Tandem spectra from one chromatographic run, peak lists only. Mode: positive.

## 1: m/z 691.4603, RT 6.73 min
137.1346:8 221.1450:10 255.2279:21 256.2256:8 317.1814:8 331.2213:11 435.2989:11 462.8053:8 493.2266:8 658.4705:8 672.4352:11 674.4561:13 689.4362:11 691.4601:999

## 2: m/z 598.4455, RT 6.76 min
117.0903:160 133.0834:89 137.1072:66 175.1360:65 204.1554:87 233.1736:48 255.2318:999 256.2372:181 288.1833:47 561.3290:50 579.3383:57 581.4301:174 595.3815:51 598.4539:358

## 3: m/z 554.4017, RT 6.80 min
87.0471:154 99.0805:156 103.0709:167 108.0842:754 117.0896:932 137.1055:374 157.1217:199 166.1272:281 175.1323:999 197.1462:275 219.1580:203 226.1641:154 233.1779:345 255.2331:332

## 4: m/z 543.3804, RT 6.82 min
81.0298:286 99.0780:277 117.0905:999 157.1030:199 175.1326:584 186.1234:983 215.1446:197 233.1767:293 273.1830:156 331.2062:151 389.2489:224 447.2946:256 505.3338:197 541.3708:229

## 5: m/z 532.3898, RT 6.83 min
99.0792:225 101.0945:105 108.0846:500 117.0896:999 118.0939:226 137.1055:547 166.1283:371 175.1342:883 195.1468:100 204.1613:170 233.1764:502 291.2170:104 425.3127:118 529.3470:97

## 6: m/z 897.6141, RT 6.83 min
89.0586:7 184.0731:12 421.3216:8 435.2586:9 463.3459:7 479.3092:7 487.2639:10 893.6607:33 894.5559:7 894.5777:10 894.6917:15 895.5645:10 895.6430:13 897.6150:999

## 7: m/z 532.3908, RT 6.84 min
87.0424:174 99.0820:128 108.0845:605 115.0738:208 117.0902:775 137.1067:418 166.1280:400 175.1333:999 176.1333:98 204.1551:193 233.1758:487 367.2754:110 529.3640:114 530.3655:114

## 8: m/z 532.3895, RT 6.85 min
87.0417:109 99.0783:184 101.0939:105 108.0849:821 115.0729:196 117.0906:999 137.1059:572 157.1216:141 166.1259:416 175.1335:809 204.1523:315 233.1752:330 262.1974:122 529.3544:113

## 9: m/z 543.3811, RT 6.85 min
81.0294:472 99.0776:255 117.0898:999 157.1031:830 157.1234:198 175.1327:530 186.1249:619 215.1438:317 233.1769:514 244.1639:409 291.2166:162 389.2445:232 447.2914:438 505.3377:254

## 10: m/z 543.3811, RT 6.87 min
81.0294:186 99.0796:210 117.0903:781 157.1043:315 175.1331:462 186.1248:999 215.1457:290 233.1734:236 244.1659:172 331.2091:117 389.2512:254 447.2935:253 505.3322:164 541.3589:116

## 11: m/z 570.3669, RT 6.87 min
85.0994:32 89.0580:55 133.0836:37 138.0312:17 141.1649:20 177.1106:32 210.1170:27 254.1449:24 320.1802:23 559.3754:42 567.3652:55 567.8745:63 568.3826:60 570.3671:999

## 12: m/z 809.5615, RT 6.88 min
97.1005:7 181.0925:6 184.0738:31 335.2584:7 395.3675:8 445.1936:6 497.3781:6 570.8423:6 805.5505:6 805.6035:26 807.4769:11 807.5355:10 807.6257:8 809.5602:999

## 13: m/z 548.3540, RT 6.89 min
89.0581:62 177.1125:20 188.1035:32 232.1311:16 254.1386:14 389.2494:14 439.7507:28 537.3618:43 537.8624:24 545.3612:135 545.4025:160 545.8743:64 546.4070:105 548.3533:999

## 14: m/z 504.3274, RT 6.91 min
89.0580:63 133.0866:60 155.0983:37 177.1133:33 188.1038:44 199.1258:22 395.2270:44 493.3347:51 493.8390:33 501.3243:63 501.3698:65 501.8219:56 502.3566:45 504.3279:999

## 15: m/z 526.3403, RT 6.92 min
89.0563:71 117.0868:24 133.0863:41 144.0793:49 177.1127:45 232.1302:26 254.1444:36 417.7402:33 493.3374:24 515.3494:37 523.3333:50 523.8616:51 524.3639:44 526.3405:999

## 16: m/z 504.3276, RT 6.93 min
89.0590:49 133.0838:46 177.1144:33 188.1063:30 232.1325:34 254.1402:30 395.2211:36 493.3329:34 501.3366:96 501.3729:139 501.8284:47 502.3359:41 502.3801:90 504.3265:999

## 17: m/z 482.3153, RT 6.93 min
89.0580:68 133.0857:64 144.0791:25 166.0892:34 177.1130:50 188.1050:38 210.1177:26 232.1299:26 373.2118:36 471.3188:46 479.3056:83 479.8087:75 480.3135:20 482.3139:999

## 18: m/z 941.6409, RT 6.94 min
133.0817:11 465.3340:42 466.3387:22 937.6940:39 938.6943:24 938.7693:5 939.6898:15 941.6410:999

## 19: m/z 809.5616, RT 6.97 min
184.0748:7 805.6055:19 806.6072:12 809.5606:999

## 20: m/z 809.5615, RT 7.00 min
184.0746:11 805.6083:17 806.6079:11 809.5609:999

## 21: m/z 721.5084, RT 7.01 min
718.5550:8 721.5076:999

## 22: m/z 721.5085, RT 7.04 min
718.5532:8 721.5078:999

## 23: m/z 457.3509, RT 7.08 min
173.1298:15 421.3445:27 422.3545:13 437.3401:42 438.3428:17 439.3570:54 440.3604:11 455.3525:469 457.3497:999

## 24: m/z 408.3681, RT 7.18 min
85.0993:60 89.0576:205 133.0846:116 151.0957:99 177.1126:55 184.0678:24 195.1235:234 347.3178:68 391.3422:999 392.3460:147 393.2837:20 393.3505:40

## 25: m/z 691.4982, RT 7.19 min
115.0763:5 313.1997:6 493.2990:6 646.7275:6 672.7117:5 675.3668:5 689.4545:12 691.4975:999

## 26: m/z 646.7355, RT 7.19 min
89.0574:88 117.0897:68 133.0864:93 138.0327:40 144.0784:34 166.0948:40 177.1136:68 210.1156:35 535.3433:35 639.7360:57 643.4382:36 643.7760:34 645.0813:143 646.7342:999

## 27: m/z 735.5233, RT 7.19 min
89.0588:9 157.1246:11 184.0757:14 216.1013:8 243.1200:7 249.0378:9 369.2992:9 421.1400:8 435.1540:8 615.4634:7 732.4414:11 733.4511:15 733.5027:20 735.5237:999

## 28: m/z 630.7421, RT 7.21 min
89.0567:355 117.0900:316 133.0848:415 144.0773:185 166.0900:246 177.1143:257 188.1024:260 254.1432:217 325.2715:384 625.0686:211 628.0278:229 628.4028:999 628.9086:613 630.7373:792

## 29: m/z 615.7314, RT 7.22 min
89.0563:226 117.0895:231 133.0842:301 144.0790:153 166.0896:223 175.1339:200 177.1130:252 233.1759:166 610.0512:165 610.3936:188 612.4135:908 612.9135:999 613.4179:383 615.7287:499

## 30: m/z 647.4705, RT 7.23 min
87.0419:9 117.0898:7 172.1027:7 186.1227:6 215.1380:6 249.0406:6 255.1622:7 293.0961:6 455.3452:5 645.0753:8 645.1719:6 645.4161:11 645.4604:10 647.4705:999

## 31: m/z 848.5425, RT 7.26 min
89.0565:16 133.0850:15 144.0746:9 177.1130:17 188.1051:7 283.2637:10 837.5477:13 838.0590:11 838.5587:8 844.5992:9 845.5234:14 846.0647:277 846.5646:298 848.5401:999

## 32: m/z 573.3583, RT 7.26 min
89.0579:77 133.0860:108 144.0736:29 166.0888:60 177.1125:100 188.1038:56 210.1159:56 232.1286:30 254.1444:35 322.2447:29 566.3556:31 571.3544:85 571.6923:61 573.3570:999

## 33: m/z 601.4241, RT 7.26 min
81.0287:400 117.0900:986 157.1040:420 157.1206:260 175.1333:598 186.1240:999 215.1458:940 244.1618:427 273.1853:448 389.2534:474 447.2908:435 505.3343:365 563.3768:257 601.4304:268

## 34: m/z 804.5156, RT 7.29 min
89.0580:31 117.0914:9 133.0867:22 177.1124:19 221.1370:16 283.2655:13 793.5266:18 794.0209:14 794.5292:8 800.5505:9 801.5031:12 802.0348:286 802.5377:291 804.5139:999

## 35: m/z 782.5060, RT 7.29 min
89.0581:40 133.0863:36 177.1117:23 221.1396:32 265.1639:14 283.2618:13 333.1864:11 771.5156:18 772.0137:13 779.5016:17 779.5410:13 780.0227:226 780.5254:188 782.5016:999

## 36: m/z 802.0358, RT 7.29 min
89.0584:239 133.0850:159 177.1142:119 184.0732:90 221.1376:75 283.2617:103 333.1879:78 377.2179:101 798.4739:137 798.9719:79 799.4732:85 799.5612:143 800.0620:146 802.0372:999

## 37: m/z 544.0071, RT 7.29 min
89.0584:126 133.0837:63 147.0350:35 160.0472:38 166.0928:35 177.1122:64 188.1034:60 204.0714:31 210.1155:53 254.1424:47 540.8624:73 541.9982:99 542.3360:70 544.0049:999

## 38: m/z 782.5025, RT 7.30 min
87.0439:6 89.0578:19 133.0858:27 177.1112:16 221.1376:12 243.1525:9 771.5138:17 772.0140:22 772.5151:12 779.4936:14 779.5450:19 780.0228:263 780.5245:253 782.5010:999

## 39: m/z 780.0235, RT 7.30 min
89.0577:129 117.0901:58 133.0850:125 144.0761:49 177.1114:120 221.1376:46 771.5153:53 772.0040:75 772.5192:59 776.4492:64 776.9634:53 777.5510:118 778.0480:159 780.0251:999

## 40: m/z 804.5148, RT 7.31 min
85.1007:15 89.0566:15 133.0871:19 177.1104:28 184.0750:62 221.1363:24 283.2626:17 771.5038:27 771.9958:17 777.4454:16 801.5038:15 802.0363:328 802.5378:243 804.5137:999

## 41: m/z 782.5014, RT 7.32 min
89.0574:21 133.0846:28 144.0766:21 177.1131:11 184.0723:11 749.9991:14 771.5076:14 772.0174:17 772.5153:10 778.5444:10 779.5464:64 780.0207:194 780.5244:217 782.5007:999

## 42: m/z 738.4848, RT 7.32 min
89.0582:48 133.0855:56 155.0989:14 177.1112:36 199.1250:13 221.1378:25 265.1649:14 727.4832:21 727.9901:16 735.4760:16 735.5228:22 735.9982:231 736.4960:185 738.4752:999

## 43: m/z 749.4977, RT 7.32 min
89.0578:528 133.0859:593 177.1122:436 210.1162:185 254.1435:194 276.1568:147 732.4218:169 745.4628:374 745.9673:999 746.4659:844 746.9694:386 747.0129:193 747.4705:283 747.9613:136

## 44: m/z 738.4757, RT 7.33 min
89.0579:19 133.0858:31 177.1115:28 199.1260:8 221.1381:20 265.1634:11 727.4818:27 727.9850:24 728.4905:13 735.4704:15 735.5228:19 735.9963:254 736.4987:219 738.4747:999

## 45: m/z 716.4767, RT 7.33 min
89.0580:295 133.0852:320 177.1122:382 199.1268:154 221.1396:149 243.1514:126 265.1656:75 283.2669:96 313.3082:78 705.4738:86 705.9717:94 713.4573:86 713.9832:999 714.4850:734

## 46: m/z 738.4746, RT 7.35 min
89.0579:27 133.0862:24 144.0770:12 177.1139:17 221.1418:9 276.1526:8 705.9708:12 727.4832:28 727.9869:20 735.4688:22 735.5239:36 735.9977:202 736.4998:163 738.4736:999

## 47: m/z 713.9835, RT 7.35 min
89.0580:149 133.0852:209 177.1127:193 221.1396:94 243.1516:44 313.3078:50 366.2694:45 705.4709:145 705.9719:111 706.4776:46 710.9213:55 711.5053:145 712.0072:84 713.9829:999

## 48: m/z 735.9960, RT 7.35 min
89.0587:113 133.0851:178 705.9756:90 710.4125:136 710.9188:152 711.4229:155 727.4792:139 727.9904:122 732.4321:284 732.9337:264 733.4337:127 733.5151:137 734.0212:135 735.9965:999

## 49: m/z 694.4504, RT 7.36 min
89.0582:27 133.0849:42 177.1124:37 199.1265:15 221.1387:24 243.1536:16 265.1642:16 683.4572:34 683.9587:30 691.4418:19 691.4969:22 691.9698:224 692.4719:189 694.4483:999

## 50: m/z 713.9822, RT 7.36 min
89.0577:139 133.0858:190 144.0735:75 177.1114:144 333.1864:62 688.4025:82 705.4684:131 705.9740:105 710.4188:122 710.9215:214 711.4174:71 711.5049:168 712.0146:78 713.9814:999

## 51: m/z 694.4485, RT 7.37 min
89.0574:16 133.0856:22 177.1114:23 221.1393:10 333.1899:7 571.3313:8 683.4581:32 683.9636:25 684.4592:15 691.4377:14 691.4956:13 691.9705:240 692.4730:175 694.4485:999

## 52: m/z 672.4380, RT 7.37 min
89.0576:34 117.0911:12 133.0848:58 155.0995:12 177.1133:40 199.1259:11 221.1395:17 265.1655:10 661.4489:29 661.9463:23 669.4248:14 669.9569:159 670.4587:115 672.4352:999

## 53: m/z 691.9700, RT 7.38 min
89.0576:106 133.0845:150 177.1114:82 666.3905:61 680.9769:59 683.4568:172 683.9525:114 684.4597:66 688.4048:74 688.9103:93 689.4039:62 689.4965:108 689.9890:59 691.9709:999

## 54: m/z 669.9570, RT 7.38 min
89.0582:223 133.0851:242 177.1127:222 221.1387:103 313.3111:59 357.3342:56 549.3146:53 658.9682:65 661.4423:210 661.9434:162 662.4453:67 667.4772:148 667.9768:83 669.9568:999

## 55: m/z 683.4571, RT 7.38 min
89.0581:324 133.0851:406 166.0901:131 177.1125:299 188.1037:145 210.1156:160 232.1308:150 666.3931:193 666.8871:177 679.9258:999 680.4241:756 680.9268:460 681.4273:223 683.4568:228

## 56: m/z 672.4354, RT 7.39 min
89.0578:17 133.0856:23 177.1119:18 199.1246:7 221.1378:9 232.1298:7 313.3088:9 661.4445:36 661.9452:27 662.4478:8 669.4279:12 669.9573:203 670.4581:147 672.4348:999

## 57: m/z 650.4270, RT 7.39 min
89.0585:64 117.0907:19 133.0851:62 177.1114:49 199.1275:17 221.1397:17 265.1651:16 639.4301:23 639.9344:24 647.4142:20 647.4682:35 647.9426:129 648.4448:108 650.4214:999

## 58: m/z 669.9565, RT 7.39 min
89.0584:194 133.0854:143 177.1120:135 221.1370:74 232.1313:54 313.3120:48 549.3150:66 661.4432:219 661.9425:165 662.4407:74 666.3934:73 667.4780:119 667.9831:64 669.9561:999

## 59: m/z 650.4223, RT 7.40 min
89.0583:20 133.0847:30 177.1129:28 186.1249:10 215.1448:9 221.1388:12 232.1291:10 639.4285:41 639.9332:32 640.4322:14 647.4149:18 647.9443:165 648.4449:130 650.4218:999

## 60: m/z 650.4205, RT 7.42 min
89.0578:31 117.0896:24 133.0859:35 166.0906:13 177.1124:24 186.1260:13 208.1380:12 232.1283:12 276.1552:12 639.4316:35 639.9316:23 647.9429:137 648.4457:108 650.4210:999
